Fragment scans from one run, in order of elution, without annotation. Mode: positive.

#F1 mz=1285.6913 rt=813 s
strong (>30%): 654.341 655.344
medium (5-30%): 614.349 651.335 651.838 652.331 656.342
weak (<5%): 615.355 657.344 688.276

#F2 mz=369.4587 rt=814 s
strong (>30%): 157.102 171.116 187.109 196.088 201.128 211.147 221.153 229.156 239.139 249.163 257.156 293.188

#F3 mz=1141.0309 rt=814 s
strong (>30%): 596.338 614.349 615.352
medium (5-30%): 250.126 460.212 597.341 598.342 616.353
weak (<5%): 578.330

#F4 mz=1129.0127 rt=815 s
strong (>30%): 596.338 614.349 615.352
medium (5-30%): 250.125 460.213 597.343 598.338 616.352
weak (<5%): 499.301 654.341

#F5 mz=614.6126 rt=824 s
strong (>30%): 250.126 426.208
medium (5-30%): 222.096 251.129 252.122 268.136 278.119 408.194 427.211 444.219 445.225 458.200 460.215 462.228 463.232 544.323 562.333 580.339 596.342 597.340 598.355 599.357

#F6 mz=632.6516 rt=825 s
strong (>30%): 250.126 460.214 596.338 614.350
medium (5-30%): 251.129 252.122 266.119 267.127 268.135 269.139 278.120 430.204 442.202 443.206 461.217 561.324 578.326 579.329 597.341 598.343 615.352 616.352

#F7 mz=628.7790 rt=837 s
strong (>30%): 250.126 474.230 610.354
medium (5-30%): 222.131 251.129 252.121 268.136 278.121 386.213 398.215 456.220 475.233 476.232 574.331 592.343 593.346 611.359 612.358
weak (<5%): 165.129 270.128 414.206 428.225

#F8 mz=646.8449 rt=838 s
strong (>30%): 250.125 474.229 610.354 628.365
medium (5-30%): 251.129 264.141 266.120 268.136 278.119 372.198 386.212 456.219 475.231 592.343 593.348 611.357 612.354 629.367 630.364
weak (<5%): 267.126 398.212 438.208

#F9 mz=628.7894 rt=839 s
strong (>30%): 250.126 474.229 610.355 611.356
medium (5-30%): 251.127 264.139 266.121 268.136 278.120 386.213 398.210 416.229 438.208 456.220 457.223 471.309 475.232 476.230 592.345 593.351 612.362 613.357

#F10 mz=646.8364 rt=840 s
strong (>30%): 250.126 251.129 264.141 474.230 610.354 611.358 628.364
medium (5-30%): 265.144 268.136 269.137 278.120 282.152 292.135 386.212 456.219 457.218 475.231 592.344 593.346 612.353 629.365 630.366

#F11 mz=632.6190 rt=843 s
strong (>30%): 250.125 578.326 596.337
medium (5-30%): 251.130 266.120 267.129 268.135 278.121 296.131 354.188 355.189 372.198 373.198 400.191 430.204 442.202 454.238 460.212 560.317 579.329 597.341 614.353

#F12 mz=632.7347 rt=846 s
strong (>30%): 250.126 578.328 596.339
medium (5-30%): 251.129 266.121 267.127 268.136 278.120 296.131 354.188 372.198 384.198 400.192 402.207 430.203 442.203 460.214 542.306 560.318 579.331 597.342 614.348

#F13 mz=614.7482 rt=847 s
strong (>30%): 250.125 578.329 596.338 597.341
medium (5-30%): 251.127 266.120 268.135 278.119 296.131 354.188 372.197 400.193 430.202 442.203 460.214 461.218 542.306 560.318 561.320 579.330 580.330 598.339

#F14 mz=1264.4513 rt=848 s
strong (>30%): 596.339 597.342 614.349
medium (5-30%): 578.328 598.342 615.352 616.352
weak (<5%): 560.319 579.331

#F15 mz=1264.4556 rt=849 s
strong (>30%): 596.339 597.342 614.349
medium (5-30%): 578.327 598.341 615.352 616.351 632.359 633.363

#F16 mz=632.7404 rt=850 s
strong (>30%): 250.126 278.120 578.328 596.339 597.341
medium (5-30%): 251.129 266.121 268.135 296.131 354.188 372.198 384.197 400.193 402.209 430.203 442.203 460.213 542.306 560.317 579.331 598.340 614.348

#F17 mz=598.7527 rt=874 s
strong (>30%): 250.126 426.208 444.219 580.343
medium (5-30%): 165.126 251.129 266.119 268.136 278.120 296.128 354.188 372.196 398.213 416.222 427.212 445.220 446.218 544.323 562.332 574.333 581.346 592.342

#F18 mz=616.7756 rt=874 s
strong (>30%): 250.126 426.208 444.220 445.222 598.355
medium (5-30%): 251.129 252.122 266.120 267.127 268.136 278.120 296.130 320.131 372.198 398.212 427.212 446.220 562.333 580.344 581.346 599.358 600.358

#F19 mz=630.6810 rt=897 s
strong (>30%): 250.126 440.223 458.235 612.369 613.373
medium (5-30%): 191.106 251.128 266.119 268.136 278.122 296.129 320.131 322.143 386.214 387.217 422.214 441.227 459.238 576.347 577.352 594.357 614.371

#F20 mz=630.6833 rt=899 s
strong (>30%): 250.125 440.225 458.234 612.369 613.372
medium (5-30%): 165.128 251.127 266.119 268.135 278.119 296.131 320.128 372.198 386.175 386.213 422.212 441.225 459.237 460.238 594.359 595.360 614.374

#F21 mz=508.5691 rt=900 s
strong (>30%): 367.320
medium (5-30%): 336.325 368.323 369.324

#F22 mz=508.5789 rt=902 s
strong (>30%): 367.320
medium (5-30%): 216.064 336.325 368.323
weak (<5%): 326.304 369.326

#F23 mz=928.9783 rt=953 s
strong (>30%): 910.579 911.584
medium (5-30%): 193.160 223.148 313.273 353.264 455.790 490.238 552.332 553.331 568.324 570.341 582.340 678.395 688.521 700.537 713.566 796.461 814.485 892.569 893.578 912.589

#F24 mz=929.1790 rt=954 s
strong (>30%): 910.580 911.583
medium (5-30%): 416.203 437.268 524.381 568.325 569.329 570.341 571.346 582.343 583.344 586.342 610.334 688.529 701.531 796.475 814.482 815.490 892.571 893.570 912.586 913.587

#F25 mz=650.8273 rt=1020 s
strong (>30%): 509.491 510.495
medium (5-30%): 268.261 511.496
weak (<5%): 309.278

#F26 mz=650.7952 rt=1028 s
strong (>30%): 509.491 510.494
medium (5-30%): 268.264 511.499
weak (<5%): 211.242

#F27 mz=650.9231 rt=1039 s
strong (>30%): 509.492 510.495
medium (5-30%): 268.263 511.498

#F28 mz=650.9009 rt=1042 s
strong (>30%): 509.492 510.495
medium (5-30%): 268.263 511.497

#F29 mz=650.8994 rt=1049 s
strong (>30%): 509.492 510.495
medium (5-30%): 268.262 511.497

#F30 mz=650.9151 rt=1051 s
strong (>30%): 509.491 510.494
medium (5-30%): 268.263 383.254 511.498
weak (<5%): 211.241

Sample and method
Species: Sorangium cellulosum
Instrument: maXis 4G
Method: SPL-MS2
Extract: culture extract
Strain: So ceGT47
Medium: P medium
Study: Sorangium cellulosum So ce38 and So ceGT47, various media, auto-MS2 and SPL-MS2
